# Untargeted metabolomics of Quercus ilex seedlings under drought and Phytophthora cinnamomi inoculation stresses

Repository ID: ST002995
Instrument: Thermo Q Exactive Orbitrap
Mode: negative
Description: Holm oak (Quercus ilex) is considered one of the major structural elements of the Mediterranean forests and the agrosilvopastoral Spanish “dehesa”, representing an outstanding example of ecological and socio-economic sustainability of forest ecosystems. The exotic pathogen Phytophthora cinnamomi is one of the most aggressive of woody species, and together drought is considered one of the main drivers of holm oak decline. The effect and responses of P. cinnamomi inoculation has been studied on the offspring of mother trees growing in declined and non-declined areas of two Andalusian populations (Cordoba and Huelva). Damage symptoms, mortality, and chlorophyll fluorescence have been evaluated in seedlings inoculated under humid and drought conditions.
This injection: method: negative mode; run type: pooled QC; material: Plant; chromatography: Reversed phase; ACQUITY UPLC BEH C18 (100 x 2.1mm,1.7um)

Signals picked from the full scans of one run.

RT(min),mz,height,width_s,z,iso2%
4.49,325.0481,1.2e6,3,-,-
4.49,353.1451,9.8e5,3,-,-
4.49,387.1295,8.3e5,5,-,-
4.49,469.1711,8.1e5,4,-,-
4.49,159.0661,7.6e5,4,-,-
4.49,587.0572,6.0e5,4,-,-
4.49,315.1084,4.8e5,3,-,-
4.49,595.1649,4.5e5,7,-,-
4.50,363.1658,4.3e6,3,1,-
4.50,429.1398,3.6e6,4,1,-
4.50,617.0492,1.4e6,3,2,-
4.50,453.1031,7.9e5,4,-,-
4.50,411.1869,7.4e5,11,-,-
4.50,469.1504,6.9e5,3,-,-
4.51,468.0436,3.2e6,3,2,-
4.51,449.2025,3.2e6,4,1,-
4.51,395.1918,2.0e6,4,-,-
4.51,431.1192,1.4e6,4,-,-
4.51,587.1977,1.2e6,3,1,-
4.51,413.1662,8.5e5,3,-,-
4.51,177.0191,8.4e5,4,-,-
4.51,303.0871,7.2e5,3,-,-
4.51,491.1224,6.9e5,3,-,-
4.51,535.0855,6.1e5,3,-,-
4.51,609.1803,5.2e5,5,-,-
4.51,435.0932,5.2e5,4,-,-
4.51,713.1499,4.5e5,4,-,-
4.53,323.0324,1.2e6,3,-,-
4.53,391.1008,1.2e6,4,-,-
4.53,361.1113,1.1e6,3,-,-
4.53,611.0671,1.0e6,4,2,-
4.53,341.1238,9.2e5,3,-,-
4.53,499.1609,8.3e5,5,1,-
4.53,860.0814,7.5e5,10,2,-
4.53,512.0590,6.8e5,4,2,-
4.53,113.5558,6.7e5,12,-,-
4.53,467.0356,6.7e5,5,-,-
4.53,112.4189,6.5e5,9,-,-
4.53,579.1711,5.7e5,3,-,-
4.53,652.6344,5.3e5,7,-,-
4.54,325.0926,2.8e6,4,1,-
4.54,351.1293,1.7e6,3,-,-
4.54,547.0856,1.6e6,4,-,-
4.54,467.0827,1.4e6,3,-,-
4.54,189.0767,1.4e6,3,-,-
4.54,517.0957,1.3e6,4,-,-
4.54,363.1195,1.2e6,3,-,-
4.54,435.2233,9.5e5,3,-,-
4.54,508.1005,9.1e5,3,2,-
4.54,511.2027,9.1e5,3,-,-
4.54,1017.2085,8.8e5,3,-,-
4.54,425.0145,8.2e5,4,-,-
4.54,465.1222,7.9e5,3,-,-
4.54,152.0432,6.5e5,36,-,-
4.54,197.0453,5.6e5,4,-,-
4.54,467.2131,5.2e5,3,-,-
4.54,315.1196,5.1e5,4,-,-
4.55,107.0501,1.7e6,4,-,-
4.55,223.0610,1.6e6,3,-,-
4.55,181.0505,7.7e5,4,-,-
4.55,521.1869,6.5e5,3,-,-
4.55,341.0874,5.7e5,4,-,-
4.55,206.0821,5.0e5,3,-,-
4.57,533.1869,3.9e6,3,1,-
4.57,379.1603,3.1e6,4,1,-
4.57,493.1536,2.5e6,4,1,-
4.57,477.1377,2.2e6,4,1,-
4.57,553.1535,1.5e6,3,-,-
4.57,415.1373,1.4e6,4,-,-
4.57,399.0353,1.3e6,3,-,-
4.57,569.1695,1.1e6,3,-,-
4.57,481.0985,7.5e5,3,-,-
4.57,322.0929,5.7e5,3,-,-
4.57,480.0913,5.1e5,3,-,-
4.57,325.1133,4.7e5,4,-,-
4.58,361.0926,1.6e6,3,1,-
4.58,471.1716,1.3e6,5,1,-
4.58,417.1381,5.4e5,6,-,-
4.60,435.1293,4.7e6,3,1,-
4.60,373.1500,3.1e6,3,1,-
4.60,519.2052,2.6e6,3,1,-
4.60,865.1981,1.8e6,13,1,-
4.60,421.1115,1.6e6,3,-,-
4.60,481.1348,1.4e6,3,1,-
4.60,391.1220,1.4e6,4,-,-
4.60,441.1892,1.2e6,3,-,-
4.60,239.1287,9.5e5,3,-,-
4.60,353.1214,7.9e5,3,-,-
4.60,533.1063,7.5e5,3,-,-
4.60,355.1031,6.1e5,4,-,-
4.60,475.1451,5.6e5,5,-,-
4.60,549.1220,4.8e5,3,-,-
4.60,471.1506,4.4e5,5,-,-
4.61,157.0504,2.9e6,3,-,-
4.61,393.1764,2.7e6,4,1,-
4.61,431.1190,1.7e6,3,-,-
4.61,199.0974,1.7e6,5,1,-
4.61,441.0824,1.4e6,3,1,29
4.61,265.0751,8.5e5,3,-,-
4.61,910.0772,7.3e5,5,2,-
4.61,112.4188,6.0e5,15,-,-
4.61,377.1812,5.8e5,7,-,-
4.61,459.1504,5.5e5,3,-,-
4.61,113.0606,5.3e5,3,-,-
4.61,333.1186,5.3e5,3,-,-
4.61,515.1538,4.9e5,5,-,-
4.61,529.1766,4.6e5,2,-,-
4.62,543.1925,3.7e6,3,1,-
4.62,591.1867,2.0e6,3,1,-
4.62,225.0766,1.6e6,4,-,-
4.62,449.2026,1.0e6,4,-,-
4.62,872.0797,8.8e5,7,2,-
4.62,387.1294,8.8e5,4,-,-
4.62,121.0292,7.3e5,6,-,-
4.62,545.1661,6.3e5,6,-,-
4.62,113.5561,6.1e5,7,-,-
4.62,709.0780,5.2e5,6,2,-
4.62,935.0792,5.2e5,4,2,-
4.62,515.2335,4.9e5,3,-,-
4.64,329.0875,2.6e6,3,1,-
4.64,527.0643,2.4e6,3,2,-
4.64,233.1028,1.0e6,3,-,-
4.64,385.0562,5.7e5,3,-,-
4.64,427.0645,5.0e5,3,-,-
4.64,91.4601,4.8e5,7,-,-
4.64,437.1449,4.6e5,8,-,-
4.64,407.1553,4.5e5,6,-,-
4.65,796.0746,1.7e6,3,2,-
4.65,395.1918,1.7e6,3,-,-
4.65,219.1235,7.6e5,3,-,-
4.65,305.1239,7.6e5,3,-,-
4.65,453.1763,6.9e5,4,-,-
4.65,845.0635,6.7e5,3,-,-
4.65,555.1713,5.6e5,3,-,-
4.66,397.1348,3.2e6,3,1,-
4.66,834.0722,1.4e6,3,2,-
4.66,784.0760,7.7e5,3,2,-
4.66,277.0690,6.2e5,3,-,-
4.66,584.1051,6.0e5,4,2,-
4.68,307.0855,3.9e6,4,-,-
4.68,409.0595,2.1e6,3,1,7
4.68,373.1500,1.5e6,4,-,-
4.68,533.1870,1.0e6,4,-,-
4.68,221.0817,8.5e5,3,-,-
4.68,399.0924,6.8e5,3,-,-
4.68,239.0922,6.7e5,3,-,-
4.68,525.2185,5.2e5,4,1,-
4.68,377.0873,5.1e5,5,-,-
4.68,315.1196,4.9e5,6,-,-
4.68,679.2014,4.7e5,5,-,-
4.68,487.1816,4.7e5,3,-,-
4.68,405.0804,4.6e5,3,-,-
4.69,447.1505,4.7e6,4,1,-
4.69,443.1555,2.5e6,4,1,-
4.69,135.0450,1.5e6,3,-,-
4.69,523.2030,9.8e5,3,-,-
4.69,369.0822,8.9e5,3,-,-
4.69,398.0878,7.0e5,4,-,-
4.69,333.0612,6.4e5,4,-,-
4.69,499.1225,5.6e5,4,-,-
4.69,515.1381,5.6e5,2,-,-
4.69,271.0822,5.3e5,3,-,-
4.71,393.1764,2.7e6,5,1,-
4.71,407.0980,2.6e6,3,1,-
4.71,112.9819,2.1e6,46,-,-
4.71,299.0769,1.2e6,3,-,-
4.71,377.1813,1.0e6,4,-,-
4.71,475.1818,9.7e5,3,-,-
4.71,521.1867,9.7e5,6,1,-
4.71,609.1457,9.6e5,2,-,-
4.71,413.0698,9.0e5,3,-,-
4.71,433.1350,8.5e5,3,-,-
4.71,345.0823,6.4e5,3,-,-
4.72,936.0869,4.6e6,3,2,-
4.72,541.1921,2.9e6,3,1,-
4.72,395.0954,2.9e6,3,1,-
4.72,425.0853,2.7e6,3,-,-
4.72,385.1137,2.6e6,4,1,-
4.72,627.2290,2.5e6,3,1,8
4.72,417.1399,2.1e6,3,-,-
4.72,431.1190,1.9e6,3,-,-
4.72,263.0593,1.6e6,3,-,-
4.72,587.1975,1.5e6,3,-,-
4.72,347.1342,8.6e5,3,-,-
4.72,441.1012,8.5e5,3,-,-
4.72,621.1970,8.0e5,3,-,-
4.72,947.0771,7.6e5,3,2,-
4.72,447.0675,5.6e5,3,-,-
4.72,552.0464,5.5e5,3,-,-
4.73,465.1036,2.0e6,4,1,-
4.73,407.1342,8.4e5,7,1,-
4.73,307.0092,4.8e5,3,-,-
4.75,561.1397,2.6e6,3,1,-
4.75,403.1606,1.9e6,3,1,-
4.75,351.1293,1.9e6,3,1,-
4.75,189.0767,1.8e6,3,-,-
4.75,465.1222,1.7e6,3,-,-
4.75,248.9602,1.7e6,21,-,-
4.75,449.1065,1.2e6,3,-,-
4.75,525.1976,8.9e5,3,-,-
4.75,567.1682,6.9e5,2,-,-
4.75,663.0611,6.2e5,4,-,-
4.75,499.1798,5.8e5,3,-,-
4.75,387.1050,5.8e5,2,-,-
4.76,407.1093,2.2e6,4,1,-
4.76,543.1925,1.8e6,3,-,-
4.76,419.1558,9.3e5,3,-,-
4.76,411.1869,8.4e5,5,1,-
4.77,729.1455,2.3e6,4,1,-
4.77,201.1131,1.3e6,3,-,-
4.77,509.1505,7.8e5,3,-,-
4.77,997.0737,7.2e5,4,2,-
4.77,343.1394,7.0e5,5,-,-
4.77,543.0412,6.4e5,2,-,-
4.79,521.2025,4.2e6,3,1,36
4.79,948.0857,3.6e6,5,2,-
4.79,986.0833,2.2e6,5,2,-
4.79,287.0558,2.1e6,3,-,-
4.79,567.2083,1.4e6,4,1,-
4.79,229.0479,1.2e6,4,-,-
4.79,583.2034,1.0e6,3,-,-
4.79,491.1769,1.0e6,3,-,-
4.79,104.1251,7.8e5,3,-,-
4.79,104.1229,7.6e5,3,-,-
4.79,104.1808,6.7e5,3,-,-
4.79,104.1787,6.7e5,3,-,-
4.79,365.1811,6.7e5,4,-,-
4.79,963.5506,6.1e5,4,2,-
4.79,617.1295,5.4e5,6,1,-
4.79,387.1656,5.4e5,2,-,-
4.79,479.1675,5.3e5,5,-,-
4.79,959.0773,5.0e5,3,2,-
4.80,199.0586,3.4e6,7,1,-
4.80,391.1606,1.5e6,5,-,-
4.80,172.0978,1.1e6,7,-,-
4.80,251.0299,8.1e5,7,-,-
4.80,409.1501,6.0e5,7,1,-
4.80,349.1499,5.5e5,3,-,-
4.80,473.1661,5.3e5,3,-,-
4.82,427.1817,1.2e6,4,1,-
4.82,545.2085,9.4e5,3,1,-
4.82,675.2080,7.7e5,3,-,-
4.82,373.0924,6.3e5,2,-,-
4.82,355.1030,6.0e5,3,-,-
4.82,451.0878,4.7e5,6,-,-
4.83,377.1813,3.0e6,4,1,-
4.83,677.0595,1.4e6,3,2,-
4.83,327.1082,1.2e6,4,-,-
4.83,403.1605,1.0e6,4,-,-
4.83,659.1979,7.4e5,2,-,-
4.83,495.1143,5.6e5,3,-,-
4.83,447.1868,4.7e5,7,-,-
4.83,389.1451,4.6e5,4,-,-
4.84,375.1656,4.5e6,3,1,-
4.84,583.1818,1.1e6,3,1,11
4.84,351.1293,1.1e6,3,-,-
4.84,363.1657,9.1e5,4,-,-
4.84,527.1979,7.6e5,3,1,-
4.84,595.0937,6.9e5,3,-,-
4.84,519.2067,6.3e5,5,-,-
4.84,433.2085,6.2e5,2,-,-
4.84,439.1065,6.1e5,3,-,-
4.84,489.1614,6.0e5,3,-,-
4.84,259.1184,5.5e5,4,-,-
4.86,443.1554,4.5e6,4,1,-
4.86,539.1764,4.0e6,7,1,-
4.86,587.1976,3.4e6,3,1,-
4.86,525.2182,1.4e6,4,-,-
4.86,609.1800,9.2e5,3,1,-
4.86,360.1086,7.8e5,3,-,-
4.86,609.1085,7.5e5,4,-,-
4.86,527.2345,7.0e5,3,-,-
4.86,557.1482,5.5e5,3,-,-
4.86,555.2076,5.3e5,5,-,-
4.86,305.1603,5.3e5,3,-,-
4.86,637.1536,5.0e5,5,-,-
4.87,517.2647,3.9e6,3,-,-
4.87,199.0974,1.9e6,4,-,-
4.87,563.2341,1.5e6,3,-,-
4.87,444.1299,6.3e5,2,-,-
4.87,449.1856,5.8e5,5,-,-
4.87,132.8677,5.1e5,18,-,-
4.88,451.2183,2.4e6,4,1,-
4.88,571.2027,2.2e6,5,1,-
4.88,357.1185,1.1e6,4,-,-
4.88,271.1186,1.1e6,3,-,-
4.88,525.1609,9.0e5,3,-,-
4.88,275.0197,7.4e5,3,-,-
4.88,385.1860,7.0e5,3,-,-
4.88,483.1152,6.3e5,3,-,-
4.88,245.1027,5.2e5,3,-,-
4.88,579.2288,4.5e5,5,-,-
4.90,313.0562,2.2e6,3,-,-
4.90,587.3068,2.0e6,3,-,-
4.90,505.0964,1.4e6,3,-,-
4.90,269.1004,1.3e6,3,-,-
4.90,437.1086,8.6e5,4,1,-
4.90,299.0897,7.5e5,3,-,-
4.90,181.0505,7.3e5,5,-,-
4.90,545.1638,5.7e5,2,-,-
4.90,543.0410,5.5e5,4,2,-
4.90,315.1062,5.3e5,3,-,-
4.91,281.1392,2.8e6,3,-,-
4.91,448.1820,2.3e6,6,-,-
4.91,551.1507,1.9e6,6,1,-
4.91,407.1093,1.9e6,4,1,-
4.91,305.1239,1.7e6,3,-,-
4.91,927.1107,1.6e6,2,-,-
4.91,497.1695,1.5e6,6,1,-
4.91,215.0923,1.3e6,4,-,-
4.91,531.0383,1.3e6,4,1,-
4.91,517.1376,1.2e6,6,-,-
4.91,629.0781,7.1e5,4,-,-
4.91,467.1193,6.8e5,5,-,-
4.91,523.1452,6.2e5,6,1,-
4.91,107.7999,5.8e5,5,-,-
4.91,395.1554,5.1e5,5,-,-
4.93,503.1223,2.2e6,6,1,-
4.93,485.1875,1.4e6,3,-,-
4.93,289.1655,1.4e6,3,-,-
4.93,471.1714,9.4e5,3,-,-
4.93,530.1086,7.4e5,4,-,-
4.93,447.1502,6.9e5,7,-,-
4.93,175.0973,5.8e5,4,-,-
4.93,551.1966,5.0e5,2,-,-
4.93,321.1007,4.6e5,4,-,-
4.94,287.1498,1.8e6,4,-,-
4.94,573.0669,9.7e5,5,-,-
4.94,529.2496,7.6e5,5,-,-
4.94,537.1732,7.1e5,4,-,-
4.94,569.1873,5.5e5,9,1,-
4.95,164.9568,4.8e6,35,-,-
4.95,197.0453,3.2e6,3,-,-
4.95,311.0382,3.1e6,4,-,-
4.95,481.1713,3.1e6,2,-,-
4.95,78.9589,2.6e6,22,-,-
4.95,495.1506,1.5e6,3,-,-
4.95,112.4190,7.3e5,32,-,-
4.95,464.0961,6.2e5,3,-,-
4.95,434.1062,5.7e5,5,-,-
4.95,285.0978,4.4e5,3,-,-
4.97,405.1300,3.3e6,3,1,-
4.97,523.1814,3.0e6,4,1,-
4.97,565.1170,2.3e6,3,-,-
4.97,391.1607,1.7e6,4,1,-
4.97,407.0617,1.6e6,4,1,-
4.97,198.9362,1.3e6,138,-,-
4.97,257.1029,1.2e6,3,-,-
4.97,305.0300,1.1e6,4,-,-
4.97,553.1559,1.1e6,4,-,-
4.97,241.8919,7.6e5,20,-,-
4.97,405.0458,4.6e5,3,-,-
4.97,593.1299,4.5e5,7,-,-
4.98,385.1136,3.0e6,3,-,-
4.98,583.1849,2.8e6,4,1,-
4.98,567.1690,2.1e6,4,1,-
4.98,161.0242,1.5e6,3,-,-
4.98,507.2071,1.2e6,3,-,-
4.98,469.1924,1.1e6,3,1,-
4.98,553.1918,1.0e6,4,-,-
4.98,361.1401,9.8e5,3,-,-
4.98,339.1290,7.8e5,3,-,-
4.98,505.1699,7.2e5,3,-,-
4.98,521.1870,7.2e5,5,-,-
4.98,395.1920,6.8e5,6,1,-
4.98,593.2440,5.9e5,3,-,-
4.99,555.0750,4.9e6,3,1,-
4.99,507.1688,3.9e6,5,1,-
4.99,469.0750,3.4e6,3,1,-
4.99,491.1536,2.8e6,5,1,-
4.99,215.0924,2.2e6,4,1,-
4.99,477.0591,1.8e6,3,1,30
4.99,539.0591,1.7e6,3,1,-
4.99,525.2183,1.5e6,4,1,-
4.99,427.1817,1.4e6,4,-,-
4.99,509.0694,8.4e5,3,-,-
4.99,485.0909,7.6e5,3,-,-
4.99,491.0571,7.0e5,4,-,-
4.99,285.1341,6.4e5,4,-,-
4.99,507.0725,5.2e5,3,-,-
4.99,247.0245,4.5e5,3,-,-
5.01,613.1921,3.9e6,3,1,-
5.01,435.2233,1.9e6,8,1,-
5.01,571.2024,1.8e6,4,1,-
5.01,429.1528,1.4e6,5,1,-
5.01,379.1142,9.8e5,5,-,-
5.01,734.1222,6.0e5,4,-,-
5.01,361.1502,4.4e5,4,-,-
5.02,164.9568,4.6e6,6,-,-
5.02,525.1971,2.6e6,5,1,7
5.02,199.0974,2.4e6,3,-,-
5.02,511.1425,6.8e5,3,-,-
5.02,623.1741,5.1e5,4,-,-
5.02,393.0461,4.6e5,3,-,-
5.03,429.0825,1.2e6,3,-,-
5.03,420.0933,9.0e5,3,-,-
5.03,527.2344,7.4e5,7,1,-
5.03,465.1973,5.7e5,4,-,-
5.05,451.2181,2.2e6,4,1,-
5.05,501.1969,1.7e6,3,1,-
